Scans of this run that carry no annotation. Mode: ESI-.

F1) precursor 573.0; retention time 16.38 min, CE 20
+++, 30-100% at m/z 428.9,492.9,512.9,552.9,572.9.
++, 5-30% at m/z 349.0,369.0,384.9,389.0,452.9,464.9,468.9,473.0,532.9.

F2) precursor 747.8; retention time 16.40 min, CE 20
+++, 30-100% at m/z 627.9,687.4,707.9,747.8.
++, 5-30% at m/z 303.1,341.0,454.0,481.9,515.9,533.9,657.9,687.9,727.8,747.5.

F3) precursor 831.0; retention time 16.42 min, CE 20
+++, 30-100% at m/z 771.4.
++, 5-30% at m/z 281.3,307.0,343.0,359.1,606.9,610.8,623.0,625.0,690.9,750.9,770.4,810.8,830.9.

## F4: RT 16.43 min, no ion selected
+++, 30-100% at m/z 406.4,426.8,790.2,833.3,885.6.

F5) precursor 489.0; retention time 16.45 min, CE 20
+++, 30-100% at m/z 408.9,428.9,448.9,468.9,488.9.
++, 5-30% at m/z 301.0,317.0,323.0,345.0,348.9,364.9,368.9,384.9,389.0.

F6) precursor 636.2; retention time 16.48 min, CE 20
+++, 30-100% at m/z 406.1,432.0,535.8,575.9,595.9,615.9,635.9,636.5.
++, 5-30% at m/z 300.2,350.0,411.9,476.0,489.9,531.9.

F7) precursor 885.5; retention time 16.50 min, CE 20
+++, 30-100% at m/z 825.5,885.3.
++, 5-30% at m/z 299.0,303.2,333.3,417.0,419.2,439.2,556.9,595.9,636.9,701.9,826.0,865.8.

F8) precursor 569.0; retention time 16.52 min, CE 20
+++, 30-100% at m/z 357.0,365.0,384.9,404.9,468.9,488.9,508.9,528.9,548.9,568.9.
++, 5-30% at m/z 378.9,408.9,444.9,448.9.

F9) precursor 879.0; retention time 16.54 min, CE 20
+++, 30-100% at m/z 319.1,343.0,355.0,453.0,594.8,610.9,652.9,674.8,694.8,718.8,818.8,838.8,858.8,878.8.

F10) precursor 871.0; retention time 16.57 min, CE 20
+++, 30-100% at m/z 412.9,546.9,564.9,606.9,620.8,665.0,670.9,688.8,726.8,810.8,870.8.
++, 5-30% at m/z 384.9,491.0,666.9.

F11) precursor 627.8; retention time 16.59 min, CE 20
+++, 30-100% at m/z 567.9,627.9.
++, 5-30% at m/z 403.9,443.9,485.8,490.0,499.9,503.9,528.0,539.9,543.8,547.9,587.9,608.2.

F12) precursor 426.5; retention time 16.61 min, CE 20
+++, 30-100% at m/z 301.0,303.0,307.0,319.0,323.0,342.9,347.0,366.9,386.9,406.9.
++, 5-30% at m/z 254.9,327.0,339.0,341.0.

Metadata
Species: Mus musculus
MS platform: ABI Sciex 5500 QTrap
Study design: Lipidomics of mouse embryonic lenses at E18.5 comparing Gpx4 knockout with wild type to test how GPX4 loss affects phospholipids and oxidized phospholipids. Four pooled lens samples per genotype were each acquired with three scan types.
Sample: method: precursor scan 283, negative mode, C18; material: embryonic eye lens; genotype: wild type; time: embryonic day 18.5; sample source: Eye lens tissue
Title: Deficiency in glutathione peroxidase 4 (GPX4) results in abnormal lens development and newborn cataract
Repository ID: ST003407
